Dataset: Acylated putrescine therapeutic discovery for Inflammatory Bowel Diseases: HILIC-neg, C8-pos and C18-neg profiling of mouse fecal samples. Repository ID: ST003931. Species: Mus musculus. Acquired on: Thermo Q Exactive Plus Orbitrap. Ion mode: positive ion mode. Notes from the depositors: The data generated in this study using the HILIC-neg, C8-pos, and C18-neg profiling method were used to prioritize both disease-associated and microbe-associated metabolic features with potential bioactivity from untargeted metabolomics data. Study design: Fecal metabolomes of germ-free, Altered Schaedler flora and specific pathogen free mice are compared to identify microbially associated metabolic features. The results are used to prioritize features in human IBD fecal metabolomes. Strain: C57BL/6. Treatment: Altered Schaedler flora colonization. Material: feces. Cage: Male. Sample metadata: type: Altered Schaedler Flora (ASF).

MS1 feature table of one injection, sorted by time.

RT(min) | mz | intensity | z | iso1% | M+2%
3.44 | 571.277 | 2.9e5 | - | - | -
3.44 | 651.230 | 8.7e5 | 1 | 36 | 14
3.44 | 520.271 | 7.8e5 | 1 | 36 | -
3.44 | 561.328 | 7.0e5 | - | - | -
3.44 | 596.256 | 6.5e5 | 1 | 30 | -
3.44 | 380.124 | 2.9e5 | - | - | -
3.44 | 583.276 | 2.7e5 | 1 | 54 | -
3.44 | 610.372 | 2.7e5 | 1 | 38 | -
3.44 | 237.149 | 2.4e5 | - | - | -
3.44 | 321.242 | 2.3e5 | - | - | -
3.45 | 438.285 | 7.3e5 | - | - | -
3.45 | 640.220 | 3.5e5 | 1 | 38 | -
3.45 | 633.349 | 2.9e5 | 1 | 41 | -
3.45 | 403.230 | 1.4e6 | - | - | -
3.45 | 557.298 | 9.5e5 | 1 | 35 | -
3.45 | 456.281 | 4.1e5 | 1 | 29 | -
3.45 | 604.390 | 2.2e5 | - | - | -
3.46 | 553.339 | 6.3e5 | 1 | 36 | -
3.46 | 596.345 | 4.9e5 | 1 | 31 | -
3.46 | 599.344 | 2.5e5 | 1 | 36 | -
3.47 | 580.350 | 2.8e5 | - | - | -
3.47 | 579.280 | 2.7e5 | 1 | 34 | -
3.47 | 567.282 | 5.5e5 | 1 | 34 | -
3.47 | 369.225 | 4.1e5 | - | - | -
3.48 | 252.157 | 1.2e6 | 1 | 14 | -
3.48 | 621.364 | 3.3e5 | - | - | -
3.48 | 404.234 | 2.4e5 | - | - | -
3.48 | 230.175 | 5.2e5 | - | - | -
3.48 | 565.264 | 8.3e5 | 1 | 36 | -
3.49 | 525.271 | 5.3e5 | 1 | 31 | -
3.49 | 673.342 | 2.9e5 | 1 | 52 | -
3.49 | 476.239 | 2.3e5 | 1 | 49 | -
3.49 | 442.301 | 1.3e6 | 1 | 20 | -
3.49 | 1031.592 | 5.6e5 | 1 | 57 | 21
3.49 | 497.305 | 3.5e5 | 1 | 36 | -
3.49 | 589.322 | 2.2e5 | - | - | -
3.50 | 555.282 | 1.3e6 | 1 | 29 | -
3.50 | 560.263 | 9.5e5 | 1 | 24 | -
3.50 | 554.246 | 7.5e5 | 1 | 25 | -
3.50 | 577.264 | 7.0e5 | 1 | 29 | -
3.50 | 531.311 | 5.4e5 | 1 | 38 | -
3.50 | 514.284 | 5.1e5 | - | - | -
3.50 | 410.221 | 4.9e5 | 1 | 17 | -
3.50 | 537.271 | 4.2e5 | - | - | -
3.50 | 496.274 | 3.2e5 | 1 | 37 | -
3.50 | 622.234 | 2.3e5 | 1 | 40 | -
3.50 | 525.305 | 2.3e5 | 1 | 32 | -
3.51 | 484.242 | 7.3e5 | 1 | 28 | -
3.51 | 384.295 | 2.4e5 | - | - | -
3.51 | 428.210 | 5.0e5 | 1 | 26 | -
3.52 | 268.188 | 7.5e5 | 1 | 16 | -
3.52 | 261.110 | 2.3e5 | - | - | -
3.52 | 486.328 | 1.3e6 | 1 | 24 | 6
3.53 | 530.354 | 8.8e5 | 1 | 29 | -
3.53 | 238.178 | 4.2e5 | - | - | -
3.53 | 362.217 | 3.4e5 | - | - | -
3.53 | 458.348 | 2.7e5 | 1 | 32 | -
3.53 | 434.239 | 2.7e5 | - | - | -
3.53 | 571.313 | 2.7e5 | 1 | 32 | -
3.54 | 538.303 | 9.4e5 | 1 | 32 | 6
3.55 | 543.281 | 5.5e5 | 1 | 35 | -
3.55 | 501.271 | 2.4e5 | 1 | 28 | -
3.56 | 574.380 | 5.4e5 | 1 | 29 | -
3.56 | 314.233 | 6.6e5 | 1 | 20 | -
3.56 | 401.288 | 2.9e5 | - | - | -
3.56 | 470.297 | 2.9e5 | - | - | -
3.56 | 494.258 | 2.7e5 | - | - | -
3.57 | 404.174 | 3.2e5 | - | - | -
3.57 | 248.168 | 2.5e5 | - | - | -
3.57 | 246.243 | 9.2e5 | 1 | 14 | -
3.57 | 386.290 | 5.4e5 | 1 | 26 | -
3.57 | 427.267 | 5.1e5 | 1 | 25 | -
3.57 | 618.407 | 3.2e5 | 1 | 35 | -
3.58 | 232.191 | 2.7e5 | - | - | -
3.58 | 532.295 | 4.9e5 | 1 | 27 | -
3.58 | 295.191 | 3.3e5 | 1 | 20 | -
3.58 | 535.306 | 3.3e5 | - | - | -
3.58 | 254.173 | 3.0e5 | - | - | -
3.58 | 225.196 | 2.6e5 | - | - | -
3.59 | 298.199 | 5.9e5 | 1 | 18 | -
3.59 | 603.303 | 2.6e5 | 1 | 31 | -
3.60 | 413.240 | 2.4e5 | - | - | -
3.61 | 386.254 | 1.1e6 | 1 | 22 | -
3.61 | 241.141 | 3.1e5 | - | - | -
3.61 | 439.291 | 1.0e6 | 1 | 19 | 6
3.61 | 461.272 | 7.7e5 | - | - | -
3.61 | 460.291 | 5.7e5 | 1 | 27 | -
3.61 | 358.259 | 2.8e5 | - | - | -
3.61 | 527.285 | 2.7e5 | 1 | 28 | 22
3.61 | 495.260 | 2.3e5 | - | - | -
3.62 | 384.274 | 6.8e5 | 1 | 23 | -
3.62 | 377.136 | 3.9e5 | 1 | 22 | -
3.62 | 347.243 | 3.2e5 | - | - | -
3.62 | 359.270 | 2.6e5 | - | - | -
3.63 | 240.196 | 7.1e5 | 1 | 16 | -
3.63 | 355.154 | 4.1e5 | 1 | 22 | -
3.63 | 509.357 | 2.8e5 | 1 | 38 | -
3.63 | 256.191 | 2.7e5 | - | - | -
3.63 | 310.199 | 2.2e5 | - | - | -
3.63 | 597.288 | 1.2e6 | 1 | 33 | 10
3.63 | 378.264 | 2.6e5 | - | - | -
3.64 | 460.244 | 8.0e5 | 1 | 33 | -
3.64 | 464.283 | 7.1e5 | 1 | 28 | -
3.64 | 517.331 | 5.4e5 | 1 | 30 | -
3.64 | 401.338 | 3.3e5 | 1 | 35 | -
3.64 | 482.294 | 2.3e5 | 1 | 46 | -
3.65 | 563.290 | 1.1e6 | 1 | 32 | 8
3.65 | 501.306 | 3.2e5 | - | - | -
3.65 | 585.272 | 2.4e5 | - | - | -
3.65 | 544.370 | 1.2e6 | 1 | 26 | -
3.65 | 243.196 | 8.4e5 | 1 | 17 | -
3.65 | 378.212 | 5.4e5 | 1 | 21 | -
3.65 | 298.178 | 4.9e5 | - | - | -
3.65 | 318.275 | 3.3e5 | - | - | -
3.65 | 442.338 | 2.9e5 | 1 | 22 | -
3.65 | 255.159 | 2.3e5 | - | - | -
3.66 | 588.396 | 8.4e5 | 1 | 30 | -
3.66 | 487.288 | 6.5e5 | 1 | 22 | -
3.66 | 510.273 | 3.7e5 | - | - | -
3.66 | 333.264 | 3.6e5 | 1 | 20 | -
3.66 | 537.321 | 2.6e5 | 1 | 47 | -
3.67 | 234.185 | 3.2e5 | - | - | -
3.67 | 632.422 | 5.7e5 | 1 | 32 | -
3.67 | 355.246 | 4.5e5 | 1 | 19 | -
3.67 | 383.243 | 3.9e5 | - | - | -
3.67 | 455.262 | 3.6e5 | 1 | 23 | -
3.68 | 316.248 | 6.4e5 | 1 | 19 | -
3.68 | 392.210 | 4.0e5 | 1 | 22 | -
3.68 | 676.448 | 3.2e5 | 1 | 37 | -
3.69 | 308.222 | 5.5e5 | 1 | 23 | -
3.69 | 512.343 | 3.7e5 | 1 | 21 | -
3.69 | 348.215 | 3.5e5 | 1 | 21 | -
3.69 | 545.309 | 2.6e5 | - | - | -
3.69 | 559.349 | 2.5e5 | 1 | 30 | -
3.69 | 529.314 | 7.6e5 | - | - | -
3.69 | 252.997 | 6.6e5 | - | - | -
3.69 | 353.230 | 4.7e5 | 1 | 22 | -
3.69 | 348.274 | 3.4e5 | - | - | -
3.69 | 298.199 | 1.3e6 | 1 | 17 | -
3.69 | 251.000 | 1.0e6 | - | - | -
3.70 | 279.217 | 2.5e5 | - | - | -
3.70 | 530.317 | 2.3e5 | - | - | -
3.71 | 386.254 | 1.1e6 | 1 | 23 | -
3.71 | 371.241 | 3.2e5 | 1 | 28 | -
3.71 | 562.305 | 2.7e5 | - | - | -
3.71 | 528.338 | 2.4e5 | - | - | -
3.71 | 301.199 | 2.3e5 | - | - | -
3.72 | 519.315 | 5.3e5 | 1 | 30 | -
3.72 | 382.259 | 3.7e5 | - | - | -
3.72 | 274.183 | 3.0e5 | - | - | -
3.72 | 399.262 | 2.4e5 | - | - | -
3.73 | 613.301 | 8.8e5 | 1 | 43 | -
3.73 | 377.280 | 7.7e5 | 1 | 23 | -
3.73 | 235.169 | 4.8e5 | 1 | 15 | -
3.73 | 386.290 | 4.1e5 | 1 | 27 | -
3.73 | 390.358 | 3.1e5 | - | - | -
3.73 | 497.332 | 2.8e5 | - | - | -
3.73 | 573.328 | 2.7e5 | 1 | 33 | -
3.73 | 223.169 | 2.6e5 | - | - | -
3.73 | 417.273 | 5.4e5 | - | - | -
3.73 | 242.175 | 5.1e5 | - | - | -
3.73 | 534.255 | 4.4e5 | 1 | 28 | -
3.73 | 375.228 | 3.6e5 | 1 | 31 | -
3.73 | 615.339 | 3.6e5 | 1 | 32 | -
3.73 | 416.301 | 3.2e5 | 1 | 27 | -
3.74 | 395.291 | 1.0e6 | 1 | 22 | -
3.74 | 383.267 | 4.4e5 | - | - | -
3.74 | 598.332 | 4.3e5 | - | - | -
3.74 | 527.299 | 2.9e5 | - | - | -
3.74 | 585.329 | 1.3e6 | 1 | 37 | 7
3.74 | 401.278 | 1.3e6 | - | - | -
3.74 | 553.295 | 4.1e5 | 1 | 27 | -
3.75 | 548.326 | 3.0e5 | - | - | -
3.75 | 597.329 | 1.3e6 | - | - | -
3.75 | 602.411 | 1.1e6 | 1 | 30 | -
3.75 | 573.292 | 2.9e5 | 1 | 36 | -
3.76 | 542.284 | 1.2e6 | - | - | -
3.76 | 619.311 | 4.6e5 | 1 | 42 | -
3.76 | 377.199 | 3.9e5 | - | - | -
3.76 | 376.342 | 2.2e5 | - | - | -
3.76 | 359.189 | 6.8e5 | 1 | 23 | -
3.76 | 223.064 | 4.5e5 | - | - | -
3.76 | 399.181 | 4.2e5 | 1 | 23 | -
3.76 | 339.178 | 3.7e5 | - | - | -
3.76 | 689.347 | 2.4e5 | 1 | 49 | -
3.77 | 553.339 | 7.3e5 | 1 | 38 | -
3.77 | 399.322 | 3.6e5 | 1 | 33 | -
3.77 | 524.276 | 2.9e5 | 1 | 33 | -
3.77 | 319.190 | 2.9e5 | - | - | -
3.77 | 500.379 | 2.8e5 | - | - | -
3.77 | 646.438 | 6.4e5 | 1 | 38 | -
3.77 | 474.296 | 4.5e5 | 1 | 34 | -
3.77 | 311.185 | 4.2e5 | - | - | -
3.77 | 311.221 | 4.1e5 | 1 | 18 | -
3.77 | 543.288 | 3.9e5 | - | - | -
3.77 | 1031.592 | 3.6e5 | 1 | 53 | -
3.77 | 253.143 | 2.9e5 | - | - | -
3.77 | 522.260 | 2.2e5 | - | - | -
3.77 | 569.334 | 1.2e6 | 1 | 36 | -
3.77 | 317.172 | 1.1e6 | 1 | 21 | -
